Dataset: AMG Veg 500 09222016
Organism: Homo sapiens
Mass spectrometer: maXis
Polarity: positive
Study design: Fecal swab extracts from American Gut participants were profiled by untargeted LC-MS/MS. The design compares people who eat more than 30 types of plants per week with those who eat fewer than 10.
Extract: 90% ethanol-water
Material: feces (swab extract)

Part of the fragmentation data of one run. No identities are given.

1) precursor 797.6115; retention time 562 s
227.2023	8
255.2331	22
283.2669	8
309.2806	10
793.6610	10
794.6539	5
797.6112	999

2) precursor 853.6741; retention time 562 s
149.1353	31
173.0636	18
215.1171	16
255.2395	15
273.8419	15
283.2717	43
284.2698	31
311.2494	22
311.2917	35
321.2651	33
357.1883	20
359.2832	26
364.1576	14
453.3702	21
675.9644	18
851.5435	32
851.6652	29
853.6730	999

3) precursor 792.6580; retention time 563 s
95.0883	61
227.2021	845
228.2006	87
255.2319	999
256.2377	160
283.2634	763
284.2698	201
285.2716	54
311.2947	821
312.2961	143
792.6548	839

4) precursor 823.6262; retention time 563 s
95.0835	12
157.1396	11
162.8018	11
198.0959	12
227.2020	121
228.2070	45
255.2320	204
256.2332	27
283.2633	141
284.2712	23
311.2922	81
312.3005	41
313.3076	12
643.5766	14
820.5942	15
820.6935	245
821.6885	179
823.6265	999

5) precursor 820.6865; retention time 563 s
165.9066	107
177.1145	42
227.2023	615
228.1978	156
255.2326	807
256.2366	62
269.2504	42
283.2634	694
284.2704	106
309.2252	46
309.2779	245
310.2851	99
311.2963	769
312.2990	999
313.3071	88
672.7783	42
818.6709	100
820.6859	775

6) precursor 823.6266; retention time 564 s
173.1618	14
213.1656	14
227.2019	141
228.2056	21
248.1842	13
255.2321	116
256.2370	73
264.2722	13
283.2614	70
284.2766	36
311.2953	72
312.3022	17
415.3542	15
595.4046	22
700.5922	13
820.6909	197
821.6849	84
823.6274	999

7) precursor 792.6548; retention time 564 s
183.1779	48
227.2028	700
228.2038	143
229.2044	62
255.2350	563
256.2364	90
281.2430	45
283.2646	540
284.2664	170
285.2619	59
311.2947	999
312.2992	299
545.9658	50
597.4462	47
695.2448	45
785.3415	48
789.4363	51
792.6480	535

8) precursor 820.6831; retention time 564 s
160.1226	55
227.1996	367
228.2022	63
255.2332	762
256.2345	103
283.2625	438
309.2770	133
310.2893	44
311.2944	999
312.3013	441
313.2991	66
327.2887	59
738.3686	48
818.6746	137
820.6929	500

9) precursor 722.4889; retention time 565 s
251.0456	127
311.2884	58
327.0784	289
328.0847	65
383.1437	166
439.2047	483
440.2084	154
495.2654	999
496.2701	347
497.2840	72
551.3282	141
552.3344	55
607.3881	207
608.3951	66
663.4543	652
664.4579	349
685.4391	52

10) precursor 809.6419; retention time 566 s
85.1046	10
134.0960	12
135.1152	10
163.1498	10
185.9120	9
207.2098	9
262.1647	11
284.2385	8
284.2646	24
306.2830	8
311.2942	51
397.2396	10
402.1856	14
553.4205	13
569.5771	8
805.7046	8
806.5427	13
809.6467	999

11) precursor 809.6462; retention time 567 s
83.0871	12
192.0514	11
281.2516	9
283.2608	24
284.2718	31
285.2587	10
311.2948	60
313.2997	12
382.4099	14
435.2154	15
484.4994	13
659.5958	14
710.6063	12
710.6698	10
805.7281	11
806.3920	12
806.7038	11
809.6452	999

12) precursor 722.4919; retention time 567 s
251.0487	331
311.2991	245
327.0787	578
383.1362	117
439.2064	730
440.2128	212
495.2667	939
496.2727	175
551.3248	189
552.3440	102
607.3976	146
608.3882	129
663.4518	999
664.4589	429
665.4463	100
685.4496	96
720.5022	125
720.5863	87

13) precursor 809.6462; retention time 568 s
85.0983	12
109.1048	9
117.0831	16
149.0914	11
200.2009	11
221.1385	8
284.2673	21
298.3122	8
309.2907	11
311.2982	13
312.2949	13
313.2923	11
511.5218	9
525.3790	19
554.4236	13
589.2509	9
807.0928	12
809.6465	999

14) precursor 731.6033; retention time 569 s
227.1717	67
227.2029	995
228.2058	121
255.2327	782
255.3067	40
256.2384	95
258.2590	43
283.2645	999
284.2687	134
285.2658	73
311.2949	807
312.3033	123

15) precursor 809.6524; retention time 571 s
81.0717	7
85.0674	10
87.0462	7
148.1384	6
261.1214	7
265.1745	7
283.2665	33
284.2662	8
285.2708	7
311.3032	14
312.2971	10
716.3604	6
785.5995	10
801.0765	6
805.6074	10
806.6630	7
807.5700	7
809.6477	999

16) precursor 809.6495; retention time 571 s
135.1146	11
284.2636	12
309.2827	17
310.2909	12
311.2552	11
311.2919	35
312.2986	14
327.2883	14
410.3089	11
457.2371	10
659.5426	14
703.6192	12
751.7517	12
787.7837	14
805.5675	13
805.6813	12
807.6293	11
809.6495	999

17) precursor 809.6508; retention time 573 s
105.0727	17
115.0791	22
135.1195	18
284.2770	49
309.2802	10
311.2981	51
373.3385	10
500.5004	13
526.4023	17
553.4254	11
596.0839	16
750.5962	17
781.4250	25
805.5719	11
806.5955	15
807.6046	27
807.6813	13
809.6511	999

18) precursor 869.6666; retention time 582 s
259.1072	5
283.2672	53
284.1945	6
284.2659	50
285.2749	8
459.3591	7
506.2295	7
593.3010	8
611.5829	7
613.4304	9
613.7762	6
692.6069	9
749.8248	7
865.7153	37
866.7435	7
867.6873	10
869.6721	999

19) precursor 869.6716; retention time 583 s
283.2623	46
284.2684	20
285.2646	6
311.2904	9
593.2739	5
865.7187	19
866.7213	7
867.6917	22
869.6694	999

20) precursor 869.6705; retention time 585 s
283.2636	29
284.2709	11
309.2802	10
311.2957	6
341.9215	8
613.4401	6
666.0142	7
691.9125	9
797.9764	6
843.3679	6
865.7243	23
866.7395	7
867.1780	6
867.7009	15
869.6700	999

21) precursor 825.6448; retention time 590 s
283.2673	45
284.2660	18
285.2674	7
332.1945	12
409.2785	8
569.3929	10
646.6189	5
712.9620	9
757.8335	10
769.0627	6
773.1724	8
814.1529	6
821.6965	10
822.7177	6
825.6408	999

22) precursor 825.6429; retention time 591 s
268.2279	10
283.2639	39
566.4241	7
569.3945	10
570.3224	8
691.4580	9
700.0967	8
736.7834	12
761.5544	8
812.7509	7
818.0605	5
821.6904	25
822.6847	7
822.7305	11
823.5241	5
825.6436	999

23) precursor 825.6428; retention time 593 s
255.2304	12
271.2588	11
282.2749	12
283.2637	39
284.2669	16
309.2768	8
310.2743	11
356.1393	10
582.3847	9
732.2474	15
795.5250	8
820.0820	8
821.6721	10
822.5446	8
822.7894	13
823.1594	15
823.9604	14
825.6393	999

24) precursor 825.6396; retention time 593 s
147.1175	20
239.1646	14
255.2295	14
283.2635	18
284.2682	10
309.2785	17
311.2871	12
313.1555	12
339.3276	13
388.1179	13
421.7700	11
567.4453	10
569.3956	10
668.9620	8
821.7012	42
822.6926	17
823.6913	23
825.6436	999

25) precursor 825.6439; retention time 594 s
109.1024	14
220.2043	14
263.2635	7
283.2625	60
284.2656	29
285.2641	12
299.2441	11
312.2962	17
350.8570	9
385.0876	12
529.5654	10
540.3745	7
795.0025	10
821.6909	22
822.9244	13
823.5494	9
823.6712	16
825.6415	999

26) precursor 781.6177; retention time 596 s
81.0747	8
121.1015	9
124.0776	11
173.1363	10
213.1681	9
255.2366	8
269.0520	8
283.2673	12
297.1309	8
371.2440	7
524.6575	8
603.4601	8
777.6268	11
778.4978	10
778.6823	21
779.5131	15
779.6400	8
781.6169	999

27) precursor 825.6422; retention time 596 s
87.0446	16
116.9646	14
190.1618	21
255.2511	16
283.2623	89
284.2672	14
309.2760	29
311.2979	17
479.8013	18
635.2399	14
679.4642	18
783.2736	22
798.3556	17
808.6698	15
821.5580	23
822.6011	16
823.6777	55
825.6429	999

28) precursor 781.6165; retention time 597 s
265.2802	6
283.2605	20
285.2757	12
309.2812	11
525.3834	8
526.3743	6
735.7168	6
777.6891	5
778.5251	5
778.6186	7
778.6594	8
779.5120	9
781.6199	999

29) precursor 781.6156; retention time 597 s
283.2630	32
284.2703	11
309.2827	9
525.3795	15
777.6556	5
778.6845	9
781.6177	999

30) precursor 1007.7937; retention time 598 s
283.2648	999
284.2670	181
311.2954	949
312.2986	160

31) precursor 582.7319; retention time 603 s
311.3747	43
312.3701	999
313.3733	218
564.7178	114
565.7217	69
582.7321	233

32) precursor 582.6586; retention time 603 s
312.3303	999
313.3354	207
344.3964	77
564.6454	99
582.6588	271

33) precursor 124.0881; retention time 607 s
83.0599	25
84.0479	40
124.0882	999

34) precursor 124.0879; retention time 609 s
81.0682	28
83.0621	61
107.0619	28
124.0883	999

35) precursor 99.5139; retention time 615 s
80.9781	110
87.0128	159
88.0071	112
92.9474	120
96.0136	125
97.0129	999
98.0080	107

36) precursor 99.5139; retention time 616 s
87.0057	77
88.0073	245
89.0026	57
96.0105	107
97.0114	999
98.0089	82

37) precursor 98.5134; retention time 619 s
86.0090	354
87.0050	999
88.0250	109
90.9461	102
95.0136	99
96.0097	587
97.0122	233

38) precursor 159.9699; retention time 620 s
76.9334	236
94.9436	550
97.9706	555
112.9566	322
113.9647	877
114.9798	208
115.9733	179
116.9753	290
117.9618	261
118.9438	151
131.9739	518
135.9467	498
135.9700	379
136.0078	196
137.9708	151
141.9546	241
146.9594	236
159.9677	999

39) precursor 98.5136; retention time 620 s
86.0062	116
87.0061	694
95.0151	97
96.0105	999
97.0100	203

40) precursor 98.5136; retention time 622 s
80.0050	134
86.0060	89
87.0064	256
90.9478	81
95.0143	185
96.0111	999
97.0116	188

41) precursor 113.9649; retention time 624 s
84.9603	105
89.9515	95
90.9504	926
91.0039	124
99.0054	124
99.9511	204
100.0281	95
102.9582	83
108.9581	471
113.9648	999

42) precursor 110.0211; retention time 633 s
77.9157	140
86.0047	42
87.0060	999
87.1143	103
96.0106	349
97.9525	103
99.9473	63
104.0177	92
105.0170	92
105.1123	69
106.0741	71
106.1195	55

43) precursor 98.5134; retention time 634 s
87.0069	464
95.0164	130
96.0100	999
97.0052	88

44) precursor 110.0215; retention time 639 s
86.0096	315
87.0075	999
87.0504	45
95.0089	139
96.0106	387
97.9548	161
98.9571	128
105.0165	124
106.0147	131
106.0484	79

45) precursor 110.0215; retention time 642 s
86.0092	365
87.0047	999
90.9469	143
95.0123	130
96.0120	533
98.0164	176
99.0141	172

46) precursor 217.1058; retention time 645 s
85.1017	293
117.9747	200
128.9506	140
131.9486	111
133.9324	191
140.9943	179
149.9847	128
154.9947	153
169.9767	153
192.9500	149
193.0295	136
193.9977	157
195.1482	157
202.9671	115
217.1043	999

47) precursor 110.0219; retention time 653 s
87.0061	999
96.0115	728
98.0149	142
99.9472	181
104.0171	60
110.0232	95

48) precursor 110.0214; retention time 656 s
87.0050	999
89.0138	120
89.9225	114
90.9475	97
95.0145	175
96.0116	435
99.9496	49
110.0211	204

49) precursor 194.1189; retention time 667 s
95.0541	149
135.0467	481
138.0677	84
164.9859	155
169.9771	68
194.1200	999

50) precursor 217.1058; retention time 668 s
105.0423	85
126.9702	85
133.9241	73
134.9751	67
146.9727	97
151.9415	180
154.9671	119
160.9501	100
168.9158	73
175.9819	122
192.9712	149
205.9331	85
217.1072	999

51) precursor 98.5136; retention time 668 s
87.0067	999
90.9480	74
95.9902	96
96.0105	395

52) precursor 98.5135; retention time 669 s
87.0080	346
96.0115	999

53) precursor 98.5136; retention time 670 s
86.0095	79
87.0067	227
88.9542	79
90.9458	63
95.0128	70
96.0111	999

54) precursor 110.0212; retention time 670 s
78.0014	301
86.0100	153
87.0094	368
90.9486	156
95.0111	98
96.0123	999
97.9553	67
98.9486	96
99.0129	107
99.9492	52
105.0173	206
110.0229	98

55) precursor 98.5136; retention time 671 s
78.0005	99
86.0067	213
87.0048	477
90.9516	78
95.0118	76
96.0106	999
96.0719	42

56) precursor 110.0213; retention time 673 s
86.0075	311
87.0058	999
95.0155	306
96.0119	714
99.0125	138
105.0155	180

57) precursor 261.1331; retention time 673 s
95.9780	84
130.0596	75
166.9830	75
188.8597	73
195.9603	68
196.9098	86
201.1127	46
202.1070	61
217.0238	125
219.8638	77
227.8973	77
250.8596	50
254.9665	77
261.1301	999

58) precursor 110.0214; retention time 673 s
78.0004	80
86.0079	86
87.0059	999
95.0147	121
96.0107	365
99.0171	81
105.0150	145

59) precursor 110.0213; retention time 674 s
87.0050	826
90.9019	47
90.9478	88
95.0129	343
96.0104	999
97.0117	78
97.9552	65
98.0086	73
99.0112	71
99.9492	130
104.0149	73
105.0139	227
105.9781	63

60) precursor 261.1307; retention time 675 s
146.0558	83
204.9419	74
209.0735	44
213.9858	127
214.9223	104
226.9406	125
232.8992	77
237.9575	104
255.9219	89
261.1320	999
